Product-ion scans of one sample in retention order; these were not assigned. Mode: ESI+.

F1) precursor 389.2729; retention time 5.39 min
353.251 (100), 335.241 (83), 317.230 (36), 245.156 (27), 243.141 (27), 227.145 (26), 209.135 (27), 197.135 (33), 157.103 (32), 145.103 (30)

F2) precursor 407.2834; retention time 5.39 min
371.262 (20), 354.255 (22), 353.251 (100), 335.241 (36), 307.246 (63), 243.141 (66), 213.166 (39), 199.150 (18), 197.135 (24), 147.118 (19)

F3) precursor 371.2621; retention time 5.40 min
371.262 (36), 353.251 (100), 335.240 (54), 211.151 (27), 197.135 (31), 171.120 (28), 159.118 (35), 157.103 (34), 145.103 (38), 133.103 (31)

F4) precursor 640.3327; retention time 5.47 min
413.289 (28), 412.285 (100), 338.257 (16), 337.253 (61), 319.243 (24), 227.144 (17), 213.164 (6), 209.133 (14), 199.149 (6), 158.082 (12)

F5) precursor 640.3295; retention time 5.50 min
413.285 (29), 412.282 (100), 338.255 (15), 337.252 (63), 319.241 (29), 247.041 (12), 227.143 (20), 213.163 (8), 209.132 (21), 158.080 (9)

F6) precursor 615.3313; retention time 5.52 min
356.262 (35), 355.260 (100), 209.076 (11), 207.049 (7), 177.111 (10), 133.085 (13), 124.080 (7), 123.041 (6), 102.067 (9), 89.059 (18)

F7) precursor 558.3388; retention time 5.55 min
505.312 (31), 504.308 (100), 379.296 (38), 250.109 (21), 195.096 (21), 181.081 (26), 133.084 (34), 126.021 (24), 123.041 (21), 89.059 (27)

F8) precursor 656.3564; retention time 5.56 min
464.278 (29), 415.297 (32), 414.296 (100), 340.269 (10), 339.265 (31), 321.255 (17), 215.176 (13), 201.162 (32), 175.146 (10), 89.059 (10)

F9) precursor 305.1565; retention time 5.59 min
305.153 (37), 185.079 (8), 180.099 (6), 157.012 (15), 139.001 (100), 130.015 (6), 129.016 (66), 121.100 (5), 111.007 (55), 91.053 (7)

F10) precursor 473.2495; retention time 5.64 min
445.222 (9), 358.279 (33), 357.275 (100), 175.146 (12), 161.133 (10), 149.131 (11), 137.057 (9), 135.115 (11), 123.081 (9), 123.040 (12)

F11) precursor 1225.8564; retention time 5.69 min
819.580 (5), 818.576 (19), 817.573 (32), 800.566 (6), 799.563 (11), 391.280 (9), 374.273 (34), 373.270 (100), 356.263 (19), 355.260 (69)

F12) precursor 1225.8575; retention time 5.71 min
818.577 (13), 817.573 (23), 800.566 (4), 799.563 (7), 391.281 (7), 375.276 (4), 374.274 (26), 373.270 (100), 356.263 (15), 355.260 (59)

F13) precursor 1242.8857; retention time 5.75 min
839.555 (28), 818.578 (26), 817.574 (53), 432.277 (15), 431.274 (83), 427.321 (25), 426.318 (100), 374.274 (24), 373.271 (100), 355.260 (40)

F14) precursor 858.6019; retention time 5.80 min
450.318 (6), 433.310 (10), 432.307 (32), 416.303 (5), 415.301 (28), 414.297 (100), 399.323 (2), 373.273 (2), 355.261 (5), 339.266 (7)

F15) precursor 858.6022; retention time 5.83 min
433.310 (13), 432.307 (34), 417.334 (34), 415.302 (34), 414.297 (100), 400.327 (9), 399.324 (43), 381.312 (39), 373.271 (18), 355.261 (32)

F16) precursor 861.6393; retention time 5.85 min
432.308 (42), 417.334 (48), 415.302 (41), 414.298 (100), 400.327 (31), 399.323 (84), 382.315 (28), 381.312 (83), 373.271 (53), 355.261 (86)

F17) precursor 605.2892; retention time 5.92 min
605.289 (25), 431.273 (13), 415.271 (5), 414.268 (22), 413.264 (100), 355.263 (6), 215.015 (17), 165.090 (18), 126.022 (5), 123.041 (5)

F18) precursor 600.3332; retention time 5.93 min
413.265 (32), 356.263 (31), 355.261 (100), 295.150 (7), 281.132 (8), 245.152 (7), 209.078 (10), 197.077 (9), 181.083 (8), 123.041 (10)

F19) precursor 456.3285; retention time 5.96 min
456.329 (100), 277.213 (23), 209.074 (10), 159.116 (12), 145.100 (11), 135.117 (15), 123.080 (12), 123.041 (24), 121.100 (14), 85.029 (43)

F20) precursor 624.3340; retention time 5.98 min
622.025 (100), 558.016 (4), 540.002 (13), 477.984 (4), 415.301 (6), 414.298 (20), 339.266 (8), 321.255 (4), 215.180 (4), 201.163 (8)

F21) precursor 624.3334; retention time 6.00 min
622.026 (100), 558.013 (4), 540.002 (14), 477.987 (6), 475.991 (4), 455.986 (3), 415.301 (5), 414.298 (14), 339.266 (6), 201.163 (6)

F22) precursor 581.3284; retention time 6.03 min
358.284 (12), 357.279 (35), 356.268 (17), 355.262 (50), 208.049 (15), 207.049 (100), 171.028 (43), 161.131 (13), 123.079 (13), 123.041 (11)

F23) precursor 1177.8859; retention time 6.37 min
785.592 (2), 376.293 (3), 375.290 (11), 359.286 (3), 358.283 (26), 357.280 (100), 339.269 (3)

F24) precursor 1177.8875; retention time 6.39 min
376.293 (3), 375.290 (10), 359.286 (3), 358.283 (26), 357.280 (100), 339.269 (3)

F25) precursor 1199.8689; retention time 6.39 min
807.575 (5), 434.296 (5), 433.294 (21), 417.290 (4), 416.286 (26), 415.283 (100), 358.283 (3), 357.279 (12)

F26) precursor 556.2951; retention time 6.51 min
337.102 (16), 324.254 (10), 295.153 (7), 245.049 (18), 237.111 (11), 181.083 (8), 166.095 (10), 165.092 (100), 149.099 (7), 123.042 (11)

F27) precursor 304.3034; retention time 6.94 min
304.304 (55), 213.244 (12), 212.240 (100), 157.018 (5), 139.010 (7), 123.079 (9), 111.045 (5), 97.065 (5), 92.060 (7), 91.056 (64)

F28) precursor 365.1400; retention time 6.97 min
365.140 (100), 363.184 (6), 307.153 (7), 305.210 (6), 237.115 (10), 193.086 (5), 157.022 (5), 123.082 (10), 121.066 (5), 99.046 (8)

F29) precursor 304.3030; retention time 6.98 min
304.302 (93), 213.243 (18), 212.240 (100), 139.008 (13), 123.081 (10), 108.089 (6), 99.047 (10), 97.069 (10), 92.059 (10), 91.056 (100)

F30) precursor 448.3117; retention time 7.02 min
448.309 (9), 373.278 (9), 312.259 (9), 191.109 (36), 177.093 (100), 163.076 (23), 151.077 (12), 137.061 (79), 123.082 (11), 95.086 (10)

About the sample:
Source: Homo sapiens
MS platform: maXis
Method: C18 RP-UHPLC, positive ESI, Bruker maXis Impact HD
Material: feces (swab extract)
Extract: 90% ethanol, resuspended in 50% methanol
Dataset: feeding study
Accession: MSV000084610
